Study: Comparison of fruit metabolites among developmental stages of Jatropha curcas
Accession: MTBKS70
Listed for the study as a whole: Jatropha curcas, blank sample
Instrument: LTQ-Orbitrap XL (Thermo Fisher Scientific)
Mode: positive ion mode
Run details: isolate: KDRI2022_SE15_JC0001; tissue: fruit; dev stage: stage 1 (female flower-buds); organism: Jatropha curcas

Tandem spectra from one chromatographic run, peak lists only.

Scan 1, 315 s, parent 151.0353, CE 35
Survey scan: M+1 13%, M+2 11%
104.053; 79 / 110.012; 1000 / 111.060; 66 /
127.883; 49

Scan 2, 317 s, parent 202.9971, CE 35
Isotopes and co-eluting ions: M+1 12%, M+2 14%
130.034; 105 / 162.010; 1000 / 163.005; 136 /
179.878; 197

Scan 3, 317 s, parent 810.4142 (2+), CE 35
665.810; 59 / 666.463; 70 / 679.914; 305 /
680.529; 247 / 722.555; 129 / 736.560; 1000 /
737.610; 151 / 787.830; 84 / 788.469; 63 /
793.713; 54 / 801.870; 151 / 994.452; 42 /
1065.421; 90 / 1066.439; 46 / 1164.477; 190 /
1165.471; 112 / 1166.461; 42 / 1221.558; 79 /
1222.528; 50

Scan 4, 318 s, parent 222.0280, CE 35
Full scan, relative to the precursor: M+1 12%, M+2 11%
152.110; 133 / 161.993; 893 / 179.912; 297 /
180.916; 1000 / 198.984; 355

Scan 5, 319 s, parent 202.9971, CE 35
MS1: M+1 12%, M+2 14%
130.034; 201 / 161.996; 1000 / 162.974; 123 /
179.900; 205

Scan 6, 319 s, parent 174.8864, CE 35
88.050; 673 / 102.000; 172 / 115.154; 52 /
121.948; 357 / 128.989; 59 / 130.079; 1000 /
131.095; 56 / 132.102; 268 / 133.152; 101 /
145.116; 145 / 152.173; 63 / 154.126; 910 /
155.112; 40 / 157.080; 660 / 158.102; 71 /
161.830; 188 / 162.804; 264 / 164.203; 93

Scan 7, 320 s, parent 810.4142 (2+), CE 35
308.140; 49 / 666.118; 333 / 679.853; 716 /
680.540; 405 / 712.568; 69 / 722.554; 258 /
728.066; 61 / 736.309; 1000 / 736.972; 939 /
788.087; 267 / 788.918; 47 / 793.550; 75 /
801.794; 637 / 802.496; 161 / 994.430; 83 /
1065.457; 191 / 1066.487; 86 / 1164.453; 451 /
1165.541; 230 / 1221.524; 202 / 1222.503; 110

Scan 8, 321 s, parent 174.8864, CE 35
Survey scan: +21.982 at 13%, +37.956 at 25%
88.086; 893 / 102.059; 205 / 118.110; 56 /
121.987; 510 / 129.089; 88 / 129.991; 887 /
131.165; 198 / 132.153; 475 / 133.058; 304 /
134.121; 67 / 135.081; 126 / 138.170; 46 /
143.024; 64 / 145.033; 167 / 146.171; 130 /
147.133; 122 / 148.067; 55 / 154.179; 793 /
156.013; 150 / 157.003; 1000 / 158.141; 154 /
159.056; 150 / 159.941; 48 / 161.943; 208 /
162.997; 195

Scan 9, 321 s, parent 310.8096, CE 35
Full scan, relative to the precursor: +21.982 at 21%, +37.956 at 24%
174.912; 755 / 212.888; 1000 / 246.104; 50 /
267.874; 55 / 282.044; 83 / 291.252; 49

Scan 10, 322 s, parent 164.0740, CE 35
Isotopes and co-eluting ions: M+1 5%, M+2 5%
102.064; 1000

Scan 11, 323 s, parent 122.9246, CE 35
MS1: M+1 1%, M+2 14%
61.972; 1000 / 78.872; 199 / 80.041; 703 /
91.124; 118 / 95.131; 300 / 99.090; 114 /
101.129; 214 / 104.062; 771 / 105.103; 106 /
111.082; 229 / 115.894; 156

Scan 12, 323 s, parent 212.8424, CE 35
75.064; 58 / 98.874; 113 / 109.982; 91 /
126.969; 71 / 134.982; 43 / 149.187; 57 /
152.158; 47 / 167.091; 96 / 171.057; 121 /
172.025; 45 / 175.223; 46 / 195.095; 1000 /
195.891; 43

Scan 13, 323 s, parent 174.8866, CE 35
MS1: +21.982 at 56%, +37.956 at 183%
85.975; 40 / 87.002; 46 / 88.032; 1000 /
101.107; 51 / 102.105; 177 / 105.042; 45 /
115.849; 126 / 117.065; 76 / 119.101; 104 /
122.068; 799 / 130.086; 848 / 131.144; 286 /
133.158; 244 / 135.033; 81 / 144.172; 50 /
145.084; 218 / 146.069; 284 / 151.085; 66 /
152.133; 113 / 156.145; 246 / 157.064; 759 /
158.016; 260 / 162.037; 64 / 164.848; 53 /
166.170; 189 / 167.103; 42 / 167.924; 93 /
170.993; 112

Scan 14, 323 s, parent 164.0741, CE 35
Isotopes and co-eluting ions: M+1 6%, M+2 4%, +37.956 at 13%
102.024; 1000

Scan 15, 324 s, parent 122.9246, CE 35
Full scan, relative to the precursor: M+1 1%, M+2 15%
61.046; 271 / 67.064; 460 / 78.993; 173 /
81.102; 590 / 102.030; 232 / 111.983; 408 /
112.983; 170 / 114.139; 1000 / 114.995; 413

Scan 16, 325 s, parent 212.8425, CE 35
98.879; 60 / 111.053; 41 / 121.036; 50 /
127.086; 107 / 130.109; 42 / 147.153; 59 /
153.025; 46 / 159.103; 89 / 168.894; 53 /
171.031; 145 / 175.223; 74 / 176.985; 170 /
195.163; 1000

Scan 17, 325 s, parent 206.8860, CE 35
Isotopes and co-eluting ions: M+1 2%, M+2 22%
122.993; 1000

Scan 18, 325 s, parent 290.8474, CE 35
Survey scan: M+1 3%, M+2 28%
122.938; 42 / 206.850; 1000

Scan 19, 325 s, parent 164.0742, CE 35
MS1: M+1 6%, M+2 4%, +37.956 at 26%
102.042; 1000

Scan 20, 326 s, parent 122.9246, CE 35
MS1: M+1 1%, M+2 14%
60.960; 1000 / 81.074; 253 / 106.077; 937

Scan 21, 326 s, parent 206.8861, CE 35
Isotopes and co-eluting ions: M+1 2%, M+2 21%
122.933; 1000

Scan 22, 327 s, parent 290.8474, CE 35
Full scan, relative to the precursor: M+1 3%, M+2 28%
123.013; 45 / 206.842; 1000

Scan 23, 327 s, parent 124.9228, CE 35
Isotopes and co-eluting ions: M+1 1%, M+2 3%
58.070; 65 / 67.010; 165 / 69.083; 62 /
80.986; 162 / 85.012; 1000 / 93.092; 62 /
97.112; 128 / 100.853; 106 / 102.889; 50 /
107.069; 986 / 116.847; 68

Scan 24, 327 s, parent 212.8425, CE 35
97.082; 145 / 110.043; 142 / 113.130; 51 /
115.114; 68 / 121.062; 42 / 123.072; 72 /
125.107; 106 / 127.000; 1000 / 129.078; 61 /
129.872; 95 / 130.975; 78 / 132.159; 49 /
135.145; 52 / 142.089; 90 / 149.111; 48 /
156.192; 59 / 157.165; 88 / 169.067; 119 /
170.110; 55 / 171.041; 111 / 177.209; 135 /
185.131; 42 / 196.124; 47 / 198.194; 48 /
203.814; 47

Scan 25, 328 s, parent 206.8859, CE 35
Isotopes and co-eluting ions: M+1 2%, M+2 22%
123.052; 1000

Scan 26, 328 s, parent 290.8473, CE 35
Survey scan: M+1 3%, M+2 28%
206.802; 1000

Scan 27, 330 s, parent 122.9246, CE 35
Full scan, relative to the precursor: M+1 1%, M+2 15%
81.935; 157 / 91.019; 1000 / 96.992; 196 /
103.922; 394

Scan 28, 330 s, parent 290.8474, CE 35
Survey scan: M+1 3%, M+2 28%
122.950; 44 / 206.850; 1000

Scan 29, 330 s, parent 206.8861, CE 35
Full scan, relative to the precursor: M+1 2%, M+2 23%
122.903; 1000

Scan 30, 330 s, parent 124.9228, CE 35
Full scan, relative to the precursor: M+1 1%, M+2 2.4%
67.100; 72 / 80.979; 130 / 84.932; 1000 /
98.084; 76 / 103.105; 77 / 116.123; 89

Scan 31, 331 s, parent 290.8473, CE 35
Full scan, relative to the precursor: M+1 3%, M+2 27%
123.003; 42 / 206.867; 1000

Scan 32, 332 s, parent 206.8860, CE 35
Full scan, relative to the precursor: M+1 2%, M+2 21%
122.877; 1000

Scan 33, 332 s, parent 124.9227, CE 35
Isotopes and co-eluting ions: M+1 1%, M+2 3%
67.120; 51 / 69.005; 63 / 85.049; 1000 /
100.672; 78 / 107.255; 119 / 115.699; 227 /
116.789; 65

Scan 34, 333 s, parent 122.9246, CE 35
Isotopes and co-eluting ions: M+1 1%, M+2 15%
62.313; 699 / 81.049; 206 / 94.875; 1000 /
97.242; 362 / 113.297; 827

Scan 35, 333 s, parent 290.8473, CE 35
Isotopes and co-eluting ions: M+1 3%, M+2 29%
206.988; 1000

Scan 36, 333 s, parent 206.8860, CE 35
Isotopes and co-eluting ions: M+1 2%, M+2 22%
123.039; 1000

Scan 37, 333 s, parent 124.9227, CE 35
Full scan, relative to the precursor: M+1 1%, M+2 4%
78.268; 220 / 83.349; 203 / 84.949; 1000 /
107.998; 57 / 115.092; 154 / 116.257; 105

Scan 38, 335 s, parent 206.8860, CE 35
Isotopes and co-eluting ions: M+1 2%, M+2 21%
122.912; 1000

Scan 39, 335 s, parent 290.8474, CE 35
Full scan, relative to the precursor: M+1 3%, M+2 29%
206.843; 1000

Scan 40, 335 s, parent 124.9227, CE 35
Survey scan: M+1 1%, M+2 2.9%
92.010; 1000 / 106.001; 262 / 107.099; 884 /
117.059; 92 / 117.911; 360
